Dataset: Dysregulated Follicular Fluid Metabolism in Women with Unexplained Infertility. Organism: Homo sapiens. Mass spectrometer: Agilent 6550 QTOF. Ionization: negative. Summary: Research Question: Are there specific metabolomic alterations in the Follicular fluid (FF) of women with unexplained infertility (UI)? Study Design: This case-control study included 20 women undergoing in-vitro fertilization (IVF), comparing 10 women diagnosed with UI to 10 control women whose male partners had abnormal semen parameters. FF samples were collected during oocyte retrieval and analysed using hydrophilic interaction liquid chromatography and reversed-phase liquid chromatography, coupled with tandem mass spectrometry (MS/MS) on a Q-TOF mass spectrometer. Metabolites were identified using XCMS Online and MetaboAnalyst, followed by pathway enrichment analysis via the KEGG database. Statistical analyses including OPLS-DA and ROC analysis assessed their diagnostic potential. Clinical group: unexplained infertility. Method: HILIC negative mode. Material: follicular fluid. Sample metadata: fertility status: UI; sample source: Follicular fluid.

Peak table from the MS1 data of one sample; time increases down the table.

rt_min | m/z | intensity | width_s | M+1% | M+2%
0.17 | 249.0381 | 5.8e2 | 24 | - | -
0.19 | 170.9887 | 3.5e2 | 8 | - | -
0.22 | 158.9765 | 5.0e2 | 13 | - | -
0.22 | 264.9911 | 3.3e2 | 7 | - | -
0.24 | 223.8369 | 9.0e2 | 12 | - | -
0.25 | 239.9013 | 4.6e2 | 5 | - | -
0.27 | 176.8254 | 6.0e2 | 25 | - | -
0.32 | 343.9941 | 9.2e2 | 29 | - | -
0.32 | 129.8673 | 4.1e2 | 9 | - | -
0.34 | 283.2651 | 5.2e2 | 19 | - | -
0.34 | 150.9808 | 3.0e2 | 20 | - | -
0.35 | 183.9129 | 4.4e2 | 21 | - | -
0.37 | 172.9584 | 4.6e2 | 6 | - | -
0.37 | 609.9894 | 3.4e2 | 7 | - | -
0.39 | 246.9270 | 4.4e2 | 19 | - | -
0.40 | 135.9017 | 8.3e2 | 22 | - | -
0.40 | 228.9565 | 4.7e2 | 12 | - | -
0.40 | 116.9944 | 4.3e2 | 21 | - | -
0.45 | 222.8448 | 6.0e2 | 17 | - | -
0.45 | 267.8455 | 4.4e2 | 12 | - | -
0.47 | 230.9563 | 6.8e2 | 12 | - | -
0.47 | 217.8564 | 5.9e2 | 12 | - | -
0.47 | 182.9538 | 5.8e2 | 13 | - | -
0.47 | 150.8589 | 4.8e2 | 23 | - | -
0.49 | 152.8797 | 3.1e2 | 7 | - | -
0.52 | 162.0198 | 6.2e2 | 17 | - | -
0.52 | 279.8571 | 5.2e2 | 16 | - | -
0.54 | 210.9475 | 4.7e2 | 9 | - | -
0.56 | 773.1979 | 5.3e2 | 15 | - | -
0.57 | 230.9536 | 5.7e2 | 7 | - | -
0.57 | 264.9919 | 3.8e2 | 8 | - | -
0.59 | 185.8762 | 6.5e2 | 25 | - | -
0.59 | 203.8347 | 4.3e2 | 7 | - | -
0.59 | 611.1436 | 4.3e2 | 10 | - | -
0.59 | 208.8672 | 4.3e2 | 13 | - | -
0.59 | 206.9733 | 3.8e2 | 10 | - | -
0.81 | 398.9492 | 1.1e3 | 16 | - | -
1.01 | 318.0202 | 1.1e3 | 25 | - | -
1.26 | 138.8601 | 7.5e2 | 18 | - | -
1.32 | 307.9173 | 7.7e2 | 18 | - | -
